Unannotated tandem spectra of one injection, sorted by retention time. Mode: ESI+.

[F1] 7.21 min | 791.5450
m/z,intensità
359.292,17
415.254,13
433.260,26
434.264,4
451.270,100
452.276,25
791.554,35

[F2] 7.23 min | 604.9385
m/z,intensità
83.091,8
149.136,14
163.152,16
181.117,7
189.166,8
195.140,13
209.156,8
223.162,7
249.180,17
263.201,9
341.282,8
357.275,15
359.292,100
360.293,18
361.305,8
415.252,19
416.251,8
433.266,26
434.264,8
451.269,15
540.278,7
603.428,8

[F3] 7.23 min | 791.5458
m/z,intensità
184.075,6
195.138,4
319.223,15
359.291,20
360.302,5
397.239,4
399.281,7
415.252,13
415.280,15
416.263,11
433.256,32
434.265,7
451.270,100
452.274,35
469.274,5
755.543,6
791.547,58

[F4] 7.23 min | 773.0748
m/z,intensità
359.293,14
360.297,4
394.327,22
395.338,8
399.286,100
400.287,19

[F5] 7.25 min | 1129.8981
m/z,intensità
104.109,7
136.121,8
151.116,6
191.171,6
219.183,6
223.172,9
280.224,7
292.130,5
341.274,8
342.284,5
357.322,5
359.295,100
360.296,21
399.284,6
457.239,5
598.311,6
607.532,5
666.290,5
717.577,5
735.596,7
753.607,10
864.142,5

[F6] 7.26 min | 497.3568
m/z,intensità
98.989,58
104.112,8
109.103,7
116.074,5
124.042,84
125.005,5
135.118,6
137.136,6
141.133,5
155.011,100
163.152,5
165.092,5
184.075,30
218.891,5
257.224,5
304.895,5
357.283,9
433.257,8
451.274,6
495.310,5
495.343,5
497.353,40

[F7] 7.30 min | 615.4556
m/z,intensità
202.085,11
313.151,6
319.222,100
320.227,13

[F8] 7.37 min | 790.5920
m/z,intensità
346.268,4
466.305,16
467.313,100
468.311,27
469.314,6

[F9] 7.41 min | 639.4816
m/z,intensità
339.220,53
340.221,12
357.230,100
358.232,18
375.239,60
376.242,13
639.480,14

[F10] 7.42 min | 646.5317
m/z,intensità
345.236,52
346.270,100
347.272,20

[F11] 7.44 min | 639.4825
m/z,intensità
321.205,6
339.219,73
340.223,10
357.229,100
358.234,23
359.236,6
375.240,59
376.244,9
639.483,10

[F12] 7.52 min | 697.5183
m/z,intensità
109.105,2
119.053,1
135.006,3
177.107,1
201.031,1
228.126,1
232.980,1
237.153,1
245.225,1
251.129,2
278.906,1
336.207,1
375.243,1
377.266,2
407.253,1
536.252,1
609.327,1
659.178,1
679.286,1
695.302,1
695.502,2
697.520,100

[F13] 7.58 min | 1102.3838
m/z,intensità
138.040,4
361.223,5
428.219,5
481.354,27
483.381,5
623.438,4
644.007,100
645.010,13
828.602,4
973.520,4

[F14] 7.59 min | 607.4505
m/z,intensità
143.066,4
147.091,5
163.075,4
175.108,4
177.113,8
202.080,5
213.165,5
243.138,4
251.079,4
251.192,5
259.109,4
281.137,5
282.097,6
283.113,4
335.174,4
337.230,61
338.235,8
355.227,6
485.355,7
495.268,4
526.290,4
607.448,100

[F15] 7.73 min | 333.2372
m/z,intensità
91.059,100
92.062,5
240.267,59
241.270,6

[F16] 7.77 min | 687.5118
m/z,intensità
133.091,5
333.237,100
334.243,21
377.262,42
378.266,9

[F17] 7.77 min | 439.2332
m/z,intensità
123.046,7
199.146,4
319.190,25
320.197,6
337.202,100
338.208,24
339.217,5
355.211,15
360.221,4

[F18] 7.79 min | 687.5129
m/z,intensità
220.128,4
333.237,100
334.241,19
335.243,8
337.206,4
377.262,17
378.268,7
402.266,5
559.345,6

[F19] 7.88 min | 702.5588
m/z,intensità
346.276,5
347.194,5
348.287,100
349.291,31
350.295,5
377.264,44
378.269,14

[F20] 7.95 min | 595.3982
m/z,intensità
317.176,76
318.179,14
335.188,100
336.194,15
462.267,4

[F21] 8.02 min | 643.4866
m/z,intensità
331.221,100
332.226,24
335.256,30

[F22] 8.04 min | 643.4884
m/z,intensità
133.092,5
331.221,100
332.225,35
333.234,6
335.255,66
336.254,4

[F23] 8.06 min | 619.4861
m/z,intensità
107.089,7
145.088,7
148.004,14
205.140,9
307.146,7
307.225,100
308.227,33
331.220,12
332.228,10
333.236,16
335.253,23
336.259,10
343.256,7
351.958,7
371.933,7
393.976,10
413.972,8
415.978,7
486.260,8
502.251,10
506.278,7
540.010,24

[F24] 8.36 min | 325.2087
m/z,intensità
184.205,11
186.221,100
187.226,14

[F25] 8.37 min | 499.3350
m/z,intensità
97.055,2
124.086,2
155.005,3
184.076,4
195.106,3
205.051,2
209.079,3
237.116,2
255.156,2
283.157,2
293.234,2
309.132,3
325.164,2
337.207,7
352.099,2
372.207,4
417.119,2
439.276,2
481.327,5
496.325,3
497.356,4
499.337,100

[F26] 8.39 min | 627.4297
m/z,intensità
325.210,100
326.212,17
349.208,11

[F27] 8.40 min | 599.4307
m/z,intensità
319.192,16
321.084,6
337.203,100
338.204,10
355.217,11
356.221,4

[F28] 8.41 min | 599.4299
m/z,intensità
191.115,4
319.192,15
325.210,4
337.203,100
338.202,15
355.212,18
464.268,5
464.292,5

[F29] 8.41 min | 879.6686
m/z,intensità
89.065,5
97.073,4
133.089,6
177.114,6
319.194,17
337.203,100
338.204,10
355.210,12
356.214,4
599.438,7

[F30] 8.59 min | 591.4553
m/z,intensità
83.089,4
133.089,3
147.111,4
175.144,4
195.099,3
241.191,3
262.024,4
293.208,34
294.217,3
321.240,42
394.345,3
414.292,3
589.438,5
591.457,100

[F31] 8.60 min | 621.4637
m/z,intensità
121.029,46
148.007,56
161.123,38
173.099,44
181.084,80
269.167,38
302.257,41
311.186,45
326.145,41
335.254,68
337.116,49
337.237,100
375.236,44
423.328,46
444.785,43
458.333,40
475.989,64
477.996,63
502.257,50
539.997,91
541.000,75
621.463,74

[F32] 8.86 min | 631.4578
m/z,intensità
123.045,5
133.086,5
137.060,5
139.150,4
148.008,5
181.102,5
213.111,5
265.103,7
327.224,100
328.232,29
329.246,6
351.227,10
389.263,5
459.317,4
579.349,4
629.434,9
631.467,9

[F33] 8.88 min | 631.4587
m/z,intensità
95.088,5
123.044,11
133.086,6
145.182,6
181.090,5
193.125,9
206.136,4
213.106,6
289.139,5
325.211,5
327.176,9
327.224,100
328.229,30
329.229,4
351.171,4
351.228,9
359.202,7
529.382,4
629.373,4
629.457,10
629.503,4

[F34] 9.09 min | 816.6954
m/z,intensità
101.064,6
103.080,7
133.090,18
147.105,11
148.108,6
161.120,13
177.112,27
184.074,100
185.082,7
187.132,7
189.111,7
191.128,38
194.125,7
199.097,8
202.120,13
205.140,24
213.113,10
215.142,6
235.154,9
257.141,7
373.221,7
814.680,9

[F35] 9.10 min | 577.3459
m/z,intensità
97.070,5
99.050,4
133.106,4
135.005,5
147.004,5
147.115,4
170.846,4
176.071,4
180.153,4
198.085,5
204.038,6
257.072,4
271.141,5
289.138,5
309.172,4
321.124,4
330.913,4
417.264,5
422.831,5
447.226,4
574.372,6
577.348,100

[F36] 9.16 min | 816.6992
m/z,intensità
89.064,6
101.100,5
103.079,9
133.088,17
147.101,7
177.114,12
184.074,100
185.079,9
191.128,7

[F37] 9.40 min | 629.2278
m/z,intensità
145.023,4
235.133,5
235.158,5
264.203,5
269.000,6
281.045,8
295.159,5
317.111,5
331.099,100
332.104,29
343.100,45
344.100,9
367.217,5
428.100,5
429.333,5
447.848,5
587.347,5
627.477,6

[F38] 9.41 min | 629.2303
m/z,intensità
121.061,4
146.104,6
203.165,4
278.205,5
281.125,4
299.113,4
331.101,100
332.106,37
333.103,8
343.104,37
344.106,13
345.125,5
367.322,6
400.831,4
582.690,4

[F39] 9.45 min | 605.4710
m/z,intensità
105.073,3
133.085,2
184.882,3
200.950,2
204.078,2
307.142,3
307.185,5
307.222,53
308.223,6
309.117,3
321.235,24
322.234,4
352.833,4
363.279,2
392.926,3
418.799,3
447.159,2
491.370,3
605.472,100

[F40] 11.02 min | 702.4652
m/z,intensità
101.063,9
115.077,17
122.015,7
133.092,16
137.057,8
147.098,8
177.112,10
187.116,10
213.105,8
215.161,8
226.950,100
251.188,7
294.939,15
362.890,7
362.928,54
377.211,10
389.250,10
430.917,32
431.236,7
447.284,7
563.385,7
621.426,7

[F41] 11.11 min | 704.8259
m/z,intensità
157.124,8
159.135,8
213.113,10
226.952,100
283.167,7
294.940,18
302.687,6
342.212,7
362.926,69
363.921,8
371.232,6
375.050,6
381.149,9
430.912,29
431.089,8
431.927,11
433.144,7
457.140,7
500.957,6
522.779,7
638.481,8
681.462,7

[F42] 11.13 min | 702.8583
m/z,intensità
117.091,6
158.965,13
205.091,5
209.091,5
216.922,6
226.953,100
227.953,9
233.175,6
257.034,5
273.181,5
294.935,7
331.212,9
359.153,5
362.923,13
372.248,5
430.910,10
447.320,5
448.287,5
477.403,6
615.488,5
622.389,5
623.413,6

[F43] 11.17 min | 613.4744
m/z,intensità
132.994,5
135.007,46
147.007,4
177.112,5
195.103,6
197.076,5
219.025,4
223.011,6
231.056,5
231.970,4
270.974,18
273.079,5
273.104,5
284.274,6
297.170,5
321.131,6
343.186,4
390.988,6
408.066,5
469.360,5
483.207,5
613.478,100

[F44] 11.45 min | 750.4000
m/z,intensità
135.005,5
135.043,6
137.064,6
184.078,4
193.087,4
226.950,11
243.111,4
259.150,5
270.983,16
297.170,5
301.929,4
305.138,5
343.219,4
366.213,5
394.249,5
409.126,5
447.286,5
479.126,5
709.379,100
710.380,48
711.380,50
712.382,17

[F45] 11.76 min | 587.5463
m/z,intensità
123.043,18
135.005,35
137.058,8
158.965,12
175.033,7
176.068,17
209.077,7
226.950,11
237.112,8
244.976,8
245.078,6
270.976,11
293.136,6
293.168,6
295.150,6
309.167,6
311.148,11
315.003,11
315.195,7
323.144,6
585.463,6
587.545,100

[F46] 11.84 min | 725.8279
m/z,intensità
117.098,10
213.112,15
226.948,8
244.163,9
283.190,8
291.159,9
295.207,7
303.223,7
342.713,8
369.155,7
380.241,15
409.262,10
437.225,9
441.208,8
447.285,8
467.316,13
505.342,7
654.523,14
679.458,8
685.431,100
686.431,68
723.532,17

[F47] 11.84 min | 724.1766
m/z,intensità
99.084,8
115.079,8
117.095,8
175.131,9
186.124,17
191.126,6
199.099,6
226.950,10
233.181,9
247.837,7
351.737,7
367.162,8
383.199,9
389.249,11
447.301,10
451.160,7
467.800,6
516.338,6
653.537,14
680.471,9
685.432,100
686.431,33

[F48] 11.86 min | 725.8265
m/z,intensità
117.095,12
135.003,6
159.138,5
175.131,6
186.125,7
191.130,8
226.948,6
233.173,13
251.149,6
260.176,5
282.183,5
327.000,7
387.099,5
389.241,13
390.241,6
563.375,7
611.018,5
685.432,100
686.438,35
687.444,12
723.428,6
723.520,12

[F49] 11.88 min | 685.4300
m/z,intensità
123.041,3
135.002,1
176.070,1
179.082,1
197.078,2
209.110,2
213.022,1
233.078,2
235.133,2
239.156,1
273.148,1
357.182,1
365.131,1
479.267,2
481.243,1
497.272,2
553.345,1
584.233,1
619.461,2
683.425,1
683.560,1
685.434,100

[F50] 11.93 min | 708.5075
m/z,intensità
123.044,10
135.004,11
158.966,11
176.067,7
216.970,8
226.955,16
295.155,10
367.162,8
378.282,8
439.204,7
495.266,74
496.267,38
551.327,100
552.332,45
607.387,96
608.390,46
609.391,13
639.493,9
663.453,96
664.457,38
665.451,7
666.458,8

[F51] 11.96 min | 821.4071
m/z,intensità
117.094,9
145.126,5
158.964,5
163.000,5
169.008,5
226.951,20
229.144,5
233.175,7
270.978,6
298.009,5
343.093,7
355.182,5
401.075,5
447.292,5
505.021,6
535.253,5
621.381,6
685.432,100
686.437,50
687.445,12
749.558,5
755.465,8

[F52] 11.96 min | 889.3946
m/z,intensità
124.049,5
140.979,6
158.966,53
184.974,5
185.118,7
193.085,6
226.954,100
227.140,5
227.955,7
229.071,6
237.038,5
293.014,5
295.162,5
311.152,7
325.022,9
457.163,6
492.310,5
553.247,5
685.433,14
688.063,6
753.451,5
887.644,6

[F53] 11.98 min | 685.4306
m/z,intensità
685.432,100

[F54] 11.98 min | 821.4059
m/z,intensità
99.084,4
117.098,5
135.009,5
147.118,4
177.118,5
186.123,5
226.955,7
237.173,4
255.157,5
270.997,7
273.188,5
313.036,6
329.117,4
383.016,4
405.316,4
685.431,100
686.440,36
687.440,14
703.430,5
750.572,4
819.545,5

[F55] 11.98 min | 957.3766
m/z,intensità
158.962,5
215.146,5
220.147,5
226.951,100
237.110,11
292.126,4
292.963,4
293.131,12
293.175,6
294.140,6
294.176,7
294.938,15
295.148,68
296.146,5
297.132,6
298.172,6
343.039,4
383.149,5
685.431,13

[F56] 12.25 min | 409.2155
m/z,intensità
90.982,8
105.073,6
121.064,5
123.044,7
135.005,100
147.008,7
162.995,4
163.031,4
163.075,5
179.069,22
181.079,7
193.088,6
205.054,5
215.063,4
223.091,15
235.122,10
237.108,23
293.135,4
295.140,7
309.160,4
351.127,5

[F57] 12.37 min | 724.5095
m/z,intensità
131.103,5
213.105,6
226.952,13
233.168,5
253.100,7
267.109,5
273.186,5
295.146,7
302.204,5
302.709,6
362.933,5
389.250,5
449.243,6
465.200,5
503.315,6
504.824,5
505.331,7
563.383,6
591.269,5
685.430,100
686.434,36
720.402,5

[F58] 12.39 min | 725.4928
m/z,intensità
102.098,6
143.110,5
157.125,6
179.119,6
193.068,6
205.148,12
226.948,7
233.176,5
238.982,7
267.121,5
270.974,9
317.186,6
348.272,6
362.927,6
389.244,7
409.220,8
439.284,6
685.271,5
685.436,100
686.440,35
686.566,6
687.432,8

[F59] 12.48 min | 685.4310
m/z,intensità
133.086,5
172.038,5
219.106,5
267.123,6
273.106,4
322.861,4
366.197,4
387.198,4
441.044,4
573.349,4
615.567,4
685.433,100

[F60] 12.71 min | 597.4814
m/z,intensità
121.101,6
123.046,6
124.034,6
135.004,6
137.059,9
153.130,6
158.965,10
163.008,7
188.058,6
195.098,10
221.119,6
226.953,20
237.105,7
281.136,6
289.106,6
295.054,6
301.129,6
323.154,6
325.162,9
369.177,7
529.476,5
597.484,100

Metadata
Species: Mus musculus
Mass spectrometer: maXis 4G
Study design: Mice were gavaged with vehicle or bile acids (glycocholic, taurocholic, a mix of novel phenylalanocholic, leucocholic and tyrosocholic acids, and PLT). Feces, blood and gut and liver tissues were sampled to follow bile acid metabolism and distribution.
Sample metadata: extract: methanol-water (7:3); treatment: phenylalanocholic, leucocholic and tyrosocholic acid gavage; time: time point 2; material: feces
Study: Bile acids gavage experiment
Repository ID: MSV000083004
